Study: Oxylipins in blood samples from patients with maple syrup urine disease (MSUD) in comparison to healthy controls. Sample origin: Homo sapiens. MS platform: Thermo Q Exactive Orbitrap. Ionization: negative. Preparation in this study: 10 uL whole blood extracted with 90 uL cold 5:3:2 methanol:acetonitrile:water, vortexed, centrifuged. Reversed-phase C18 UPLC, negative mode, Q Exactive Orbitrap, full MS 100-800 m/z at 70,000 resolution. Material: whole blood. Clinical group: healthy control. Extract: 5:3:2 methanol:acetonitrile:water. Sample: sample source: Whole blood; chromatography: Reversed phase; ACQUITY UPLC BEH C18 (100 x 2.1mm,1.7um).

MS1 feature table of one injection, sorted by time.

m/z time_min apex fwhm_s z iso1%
494.289 3.12 7.1e4 9 - -
532.290 3.13 2.0e5 2 1 33
175.959 3.13 1.8e5 146 - -
256.192 3.13 7.1e4 3 - -
492.237 3.13 3.3e5 4 1 28
207.102 3.14 8.7e4 6 - -
630.307 3.15 4.2e5 4 1 33
614.276 3.15 1.4e5 6 - -
195.102 3.16 3.4e5 4 1 11
253.106 3.16 9.4e4 3 - -
263.129 3.16 9.0e4 3 - -
151.112 3.16 8.9e4 3 - -
149.132 3.16 8.1e4 6 - -
165.128 3.16 6.3e4 6 - -
373.979 3.16 6.0e4 57 - -
476.243 3.17 6.2e4 5 - -
443.156 3.17 3.4e5 3 - -
631.242 3.17 2.2e5 3 1 37
295.132 3.17 1.7e5 4 - -
273.117 3.17 6.6e4 9 - -
215.165 3.18 8.5e4 5 - -
104.952 3.18 7.2e4 63 - -
180.102 3.18 1.3e5 4 - -
315.182 3.19 3.4e5 3 1 19
153.091 3.19 1.0e5 8 - -
444.160 3.19 8.1e4 3 - -
129.091 3.20 1.5e5 4 - -
295.109 3.20 1.9e5 3 1 18
311.000 3.20 6.2e4 69 - -
471.243 3.20 5.9e4 3 - -
159.893 3.21 5.1e5 211 - -
242.943 3.21 4.1e5 90 - -
164.894 3.21 3.1e5 217 - -
173.030 3.21 2.7e5 134 1 14
253.145 3.21 2.5e5 9 1 13
160.975 3.21 2.0e5 3 - -
309.207 3.21 5.3e5 4 1 20
542.255 3.21 2.6e5 4 1 33
291.197 3.21 2.3e5 3 1 22
288.937 3.21 2.3e5 79 - -
209.154 3.21 1.2e5 6 - -
576.259 3.21 1.1e5 14 1 30
399.221 3.21 9.6e4 4 - -
673.289 3.21 8.3e4 7 - -
187.082 3.21 7.3e4 113 - -
193.086 3.23 1.5e5 4 - -
497.276 3.23 6.6e4 2 - -
494.289 3.24 1.4e5 3 - -
190.882 3.24 9.1e4 149 - -
377.195 3.24 6.1e4 4 - -
652.289 3.25 2.2e5 4 1 37
636.316 3.25 1.4e5 8 1 44
239.129 3.25 2.4e5 3 - -
297.047 3.25 9.3e4 3 - -
499.292 3.25 6.1e4 2 - -
403.151 3.26 1.1e5 3 - -
446.292 3.26 3.7e5 3 1 29
602.312 3.27 3.5e5 5 1 34
592.254 3.27 1.2e5 7 1 29
178.979 3.27 1.0e5 89 - -
417.215 3.27 1.0e5 2 - -
385.239 3.27 7.6e4 2 - -
556.269 3.28 1.1e5 7 - -
227.165 3.28 1.0e5 6 - -
209.118 3.28 1.0e5 4 - -
223.134 3.29 2.4e5 3 - -
616.251 3.29 1.5e5 7 1 27
178.948 3.29 1.2e5 92 - -
627.376 3.29 8.9e4 4 1 43
397.260 3.30 1.2e5 24 - -
193.883 3.30 9.1e4 168 - -
293.176 3.30 8.0e4 3 - -
576.295 3.30 4.6e5 4 1 30
160.975 3.30 1.8e5 3 - -
294.953 3.30 7.6e4 61 - -
506.253 3.30 6.2e4 4 - -
241.106 3.31 6.7e4 3 - -
127.112 3.31 6.1e4 4 - -
226.966 3.32 2.1e5 133 - -
594.306 3.32 1.6e5 3 1 31
155.107 3.33 8.6e4 3 - -
318.980 3.34 5.4e5 4 - -
362.970 3.34 3.0e5 4 - -
159.978 3.34 2.7e5 154 - -
203.060 3.34 2.7e5 74 - -
670.302 3.34 2.2e5 4 1 34
322.887 3.34 6.5e4 76 - -
309.207 3.35 4.7e5 3 1 19
620.322 3.35 8.3e4 8 1 38
377.195 3.35 6.2e4 3 - -
304.914 3.35 2.3e5 79 - -
291.197 3.35 1.4e5 3 - -
476.242 3.36 2.1e5 3 1 24
321.147 3.36 2.0e5 3 - -
160.975 3.36 1.8e5 3 - -
295.228 3.36 1.3e5 2 - -
484.328 3.36 1.0e5 2 - -
446.173 3.36 9.2e4 3 - -
417.205 3.36 6.4e4 7 - -
427.234 3.36 5.7e5 4 1 24
248.909 3.36 6.7e4 75 - -
378.918 3.36 5.9e4 49 - -
194.883 3.37 2.2e5 181 - -
310.931 3.37 1.3e5 77 - -
167.107 3.37 1.1e5 3 - -
301.121 3.38 2.5e5 4 1 18
265.144 3.38 2.4e5 3 1 16
285.065 3.38 1.8e5 3 - -
253.106 3.38 1.5e5 3 - -
297.047 3.38 1.3e5 3 - -
275.037 3.38 8.1e4 3 - -
459.203 3.39 3.2e5 3 1 27
533.272 3.39 2.0e5 7 - -
494.290 3.39 1.4e5 4 - -
506.253 3.39 9.2e4 3 - -
368.185 3.39 7.5e4 2 - -
463.233 3.39 1.7e5 9 1 29
520.268 3.41 7.9e4 3 - -
492.274 3.42 3.4e5 3 1 24
255.160 3.42 3.1e5 3 - -
540.239 3.42 2.5e5 4 1 26
495.296 3.42 1.1e5 4 1 47
698.334 3.42 1.0e5 3 1 42
217.112 3.42 9.2e4 70 - -
534.253 3.42 6.9e4 4 - -
603.316 3.42 1.7e5 3 - -
632.323 3.42 7.4e4 3 - -
256.132 3.43 2.2e5 4 - -
160.975 3.43 1.8e5 29 - -
160.892 3.44 5.2e5 217 - -
156.894 3.44 4.8e5 216 - -
180.972 3.44 1.4e5 105 - -
446.173 3.44 1.1e5 4 1 27
283.109 3.44 1.6e5 3 - -
465.250 3.44 7.6e4 3 - -
190.011 3.44 6.8e4 70 - -
580.326 3.45 3.2e5 3 1 26
221.118 3.45 2.0e5 3 - -
313.120 3.45 1.6e5 3 1 21
241.144 3.45 1.3e5 5 - -
183.138 3.45 1.3e5 3 - -
190.888 3.45 1.0e5 101 - -
285.126 3.45 9.7e4 4 - -
449.150 3.46 4.8e5 3 1 22
295.192 3.46 2.4e5 4 1 17
556.326 3.47 2.1e5 6 1 26
183.102 3.47 1.8e5 5 - -
558.284 3.47 1.7e5 4 1 28
625.231 3.47 1.2e5 5 1 34
255.121 3.47 9.1e4 3 - -
604.329 3.47 8.8e4 3 - -
514.258 3.47 7.1e4 3 - -
554.310 3.47 6.2e4 6 - -
270.208 3.49 2.5e5 3 1 17
187.888 3.49 6.7e4 83 - -
265.144 3.49 1.9e5 3 - -
179.143 3.49 7.3e4 3 - -
419.206 3.50 4.0e5 3 1 22
165.091 3.50 1.9e5 3 - -
191.107 3.50 1.6e5 3 - -
141.091 3.50 9.6e4 6 - -
453.286 3.50 7.1e4 3 - -
297.125 3.51 1.3e5 3 - -
295.228 3.51 8.6e4 2 - -
484.328 3.51 6.7e4 2 - -
325.120 3.51 7.4e4 2 - -
481.305 3.51 7.2e4 2 - -
255.160 3.52 2.9e5 3 1 17
321.147 3.52 1.9e5 3 - -
508.268 3.52 1.0e5 3 - -
409.223 3.53 6.1e4 3 - -
268.117 3.53 2.1e5 3 - -
303.669 3.53 1.5e5 3 2 28
377.195 3.53 1.3e5 3 - -
608.345 3.53 9.1e4 3 1 35
624.294 3.53 7.9e4 5 - -
498.290 3.54 4.0e5 3 1 33
191.883 3.54 1.4e5 174 - -
491.193 3.54 8.7e4 3 - -
466.258 3.54 6.2e4 3 - -
297.244 3.54 6.3e4 3 - -
459.203 3.56 3.6e5 2 1 30
580.326 3.56 1.7e5 3 1 25
174.860 3.56 7.0e4 118 - -
506.253 3.56 6.6e4 3 - -
197.807 3.56 6.1e4 40 - -
211.134 3.56 4.0e5 3 1 13
192.882 3.56 1.5e5 180 - -
178.858 3.56 7.6e4 104 - -
199.133 3.58 5.9e5 3 1 12
143.107 3.58 1.7e5 4 - -
295.192 3.58 2.3e5 5 1 22
476.242 3.58 1.1e5 6 - -
212.849 3.58 6.1e4 69 - -
165.091 3.59 8.2e4 4 - -
514.259 3.59 7.8e4 4 - -
325.120 3.60 6.8e4 3 - -
315.197 3.60 8.2e4 3 - -
492.274 3.61 3.7e5 3 1 28
333.207 3.61 2.8e5 3 1 23
601.324 3.61 1.4e5 2 - -
594.224 3.61 8.6e4 2 - -
391.286 3.61 1.1e5 2 1 32
185.118 3.62 3.0e5 5 1 11
437.291 3.62 2.7e5 2 1 28
357.265 3.62 1.4e5 4 - -
180.859 3.62 1.1e5 120 - -
567.318 3.62 9.3e4 3 - -
177.859 3.63 7.7e4 115 - -
394.976 3.63 6.4e4 5 - -
153.127 3.63 3.3e5 3 1 11
515.122 3.63 1.5e5 3 1 27
197.118 3.63 1.3e5 5 - -
283.109 3.64 1.4e5 3 - -
195.138 3.64 1.2e5 4 - -
377.195 3.64 9.9e4 3 - -
239.129 3.65 2.7e5 3 1 16
536.300 3.65 6.1e4 7 - -
466.258 3.65 6.0e4 5 - -
349.202 3.66 5.7e5 3 1 22
321.147 3.66 2.1e5 4 - -
626.311 3.66 9.6e4 3 - -
602.312 3.67 4.5e5 5 1 34
313.166 3.67 6.2e4 3 - -
257.176 3.68 3.7e5 3 1 16
443.257 3.68 2.9e5 2 1 30
307.192 3.68 2.4e5 3 1 19
317.224 3.68 1.1e5 2 - -
543.256 3.68 1.1e5 3 - -
465.238 3.68 9.0e4 2 - -
237.149 3.68 8.2e4 6 - -
537.239 3.68 6.9e4 3 - -
343.213 3.68 5.9e4 5 - -
516.294 3.69 5.7e5 3 1 30
301.121 3.69 2.1e5 4 - -
484.284 3.69 9.0e4 2 - -
584.282 3.69 8.1e4 2 - -
506.266 3.69 8.1e4 2 - -
209.118 3.69 7.0e4 4 - -
153.091 3.69 6.1e4 3 - -
521.260 3.69 5.9e4 2 - -
267.160 3.70 1.9e5 4 1 17
333.171 3.70 1.1e5 3 - -
352.190 3.70 8.4e4 2 - -
283.145 3.70 8.0e4 2 - -
508.268 3.70 7.1e4 3 - -
346.177 3.70 1.9e5 2 - -
511.234 3.70 1.6e5 6 1 32
507.320 3.70 1.3e5 2 - -
300.200 3.70 9.0e4 2 - -
516.273 3.71 3.2e5 3 1 30
387.194 3.71 1.1e5 6 - -
419.206 3.72 4.3e5 5 1 23
191.107 3.72 7.8e4 3 - -
469.365 3.72 6.8e4 2 - -
293.212 3.72 5.3e5 12 1 21
227.165 3.72 5.0e5 5 1 12
609.236 3.72 2.1e5 6 1 42
421.187 3.72 2.0e5 62 - -
375.218 3.72 1.9e5 7 1 28
413.255 3.72 1.3e5 5 1 25
646.299 3.72 1.3e5 2 - -
234.064 3.72 1.1e5 22 - -
568.282 3.72 9.9e4 2 - -
411.275 3.72 8.9e4 10 - -
281.176 3.72 6.7e4 13 - -
429.250 3.73 4.8e5 10 - -
648.314 3.73 3.6e5 3 1 27
449.174 3.73 2.5e5 3 1 29
236.105 3.73 2.2e5 3 - -
570.297 3.73 2.2e5 3 1 25
510.284 3.73 2.1e5 7 1 25
361.164 3.73 1.8e5 2 - -
221.154 3.73 1.7e5 3 - -
163.075 3.73 1.5e5 2 - -
279.121 3.73 1.4e5 2 - -
520.304 3.73 1.3e5 3 - -
534.286 3.73 1.0e5 4 1 32
167.143 3.73 7.4e4 3 - -
343.140 3.73 6.6e4 34 - -
538.258 3.74 1.0e5 2 - -
227.129 3.75 2.0e5 3 1 16
594.224 3.75 1.3e5 2 - -
626.310 3.75 1.0e5 3 - -
315.137 3.75 9.4e4 3 - -
475.197 3.76 5.7e5 5 1 25
395.208 3.76 2.8e5 6 1 23
558.246 3.76 1.8e5 3 1 25
403.211 3.76 1.7e5 4 1 27
255.160 3.76 1.5e5 5 - -
269.131 3.76 8.5e4 5 - -
279.158 3.76 6.1e4 3 - -
307.192 3.77 1.6e5 3 - -
315.197 3.77 1.5e5 3 - -
430.253 3.77 1.2e5 11 - -
321.207 3.77 1.0e5 9 - -
445.296 3.77 8.0e4 2 - -
169.122 3.77 7.9e4 2 - -
431.266 3.77 6.3e4 7 - -
333.207 3.77 4.3e5 4 1 22
377.234 3.77 3.6e5 10 1 25
560.262 3.77 3.6e5 6 1 26
381.227 3.77 2.3e5 6 1 29
328.162 3.77 1.7e5 3 2 34
421.222 3.77 1.5e5 19 1 25
255.121 3.77 1.4e5 2 - -
394.296 3.77 1.2e5 2 - -
620.321 3.77 1.1e5 4 - -
141.127 3.77 9.3e4 2 - -
586.316 3.77 6.8e4 5 - -
431.317 3.78 1.6e5 2 1 28
269.176 3.78 1.3e5 8 - -
437.291 3.78 1.2e5 3 1 39
514.258 3.79 3.3e5 3 1 35
343.213 3.79 2.3e5 3 1 17
455.248 3.79 9.0e4 3 - -
341.233 3.79 6.3e4 6 - -
409.223 3.79 5.9e4 8 - -
476.242 3.80 2.8e5 3 - -
155.107 3.80 1.1e5 3 - -
560.299 3.80 4.7e5 14 1 28
391.286 3.80 1.9e5 3 1 26
504.274 3.80 1.7e5 4 1 26
600.256 3.80 1.3e5 4 1 28
655.149 3.80 1.1e5 2 - -
502.258 3.80 6.7e4 5 - -
465.304 3.81 5.2e5 29 1 31
323.163 3.81 3.1e5 2 1 15
584.261 3.81 2.9e5 3 1 33
648.314 3.81 2.3e5 2 1 31
297.207 3.81 1.6e5 6 - -
381.265 3.81 1.3e5 15 1 27
570.298 3.81 1.2e5 2 - -
646.298 3.81 9.1e4 3 - -
671.274 3.81 6.0e4 2 - -
568.283 3.81 6.1e4 2 - -
431.139 3.83 4.1e5 2 1 22
481.281 3.83 1.7e5 3 1 30
536.263 3.83 1.7e5 5 - -
520.304 3.83 1.6e5 4 - -
327.135 3.83 1.3e5 3 - -
413.255 3.83 1.2e5 3 - -
449.174 3.83 5.5e5 8 - -
197.118 3.83 4.3e5 3 1 11
451.170 3.83 1.8e5 8 - -
243.196 3.83 1.8e5 3 - -
333.171 3.83 1.4e5 2 - -
628.326 3.83 8.6e4 3 - -
491.160 3.83 7.2e4 2 - -
650.330 3.83 7.0e4 5 - -
534.247 3.83 6.3e4 1 - -
181.122 3.84 3.3e5 2 - -
237.149 3.84 8.2e4 3 - -
213.149 3.84 5.2e5 3 1 17
255.196 3.84 3.8e5 3 1 16
474.226 3.84 8.4e4 3 - -
477.246 3.84 7.1e4 5 - -
302.216 3.84 6.3e4 1 - -
538.279 3.85 5.9e5 5 1 33
345.211 3.85 1.7e5 2 - -
616.327 3.85 1.2e5 6 1 28
562.316 3.85 8.4e4 6 - -
706.137 3.85 6.5e4 2 - -
201.149 3.86 4.6e5 3 1 12
223.134 3.86 4.3e5 2 1 14
289.106 3.86 2.7e5 2 - -
279.121 3.86 2.5e5 3 - -
335.111 3.86 2.1e5 2 - -
419.205 3.86 1.8e5 4 1 25
357.093 3.86 8.9e4 2 - -
179.143 3.86 8.0e4 2 - -
625.338 3.86 7.7e4 2 - -
447.236 3.86 7.6e4 3 - -
387.287 3.86 5.8e5 3 1 23
463.166 3.86 2.8e5 4 1 19
540.273 3.87 4.7e5 4 1 31
241.144 3.87 1.4e5 5 - -
327.163 3.87 5.9e4 4 - -
507.156 3.87 1.1e5 2 - -
556.268 3.87 1.1e5 5 1 36
413.197 3.87 1.1e5 5 - -
606.342 3.87 1.0e5 3 - -
339.254 3.87 1.0e5 6 - -
225.149 3.88 4.3e5 3 1 17
604.326 3.88 3.4e5 3 1 34
450.177 3.88 1.4e5 8 - -
474.263 3.89 2.1e5 3 1 27
347.163 3.89 1.1e5 3 - -
544.266 3.89 7.9e4 3 - -
355.168 3.89 7.5e4 3 - -
360.193 3.89 7.3e4 2 - -
385.178 3.89 7.0e4 2 - -
449.231 3.89 6.8e4 6 - -
697.409 3.90 1.6e5 2 1 48
624.296 3.90 9.6e4 2 - -
355.249 3.90 8.9e4 29 - -
483.153 3.90 6.9e4 6 - -
441.181 3.90 1.4e5 5 - -
369.182 3.90 1.3e5 3 - -
452.279 3.90 1.2e5 3 - -
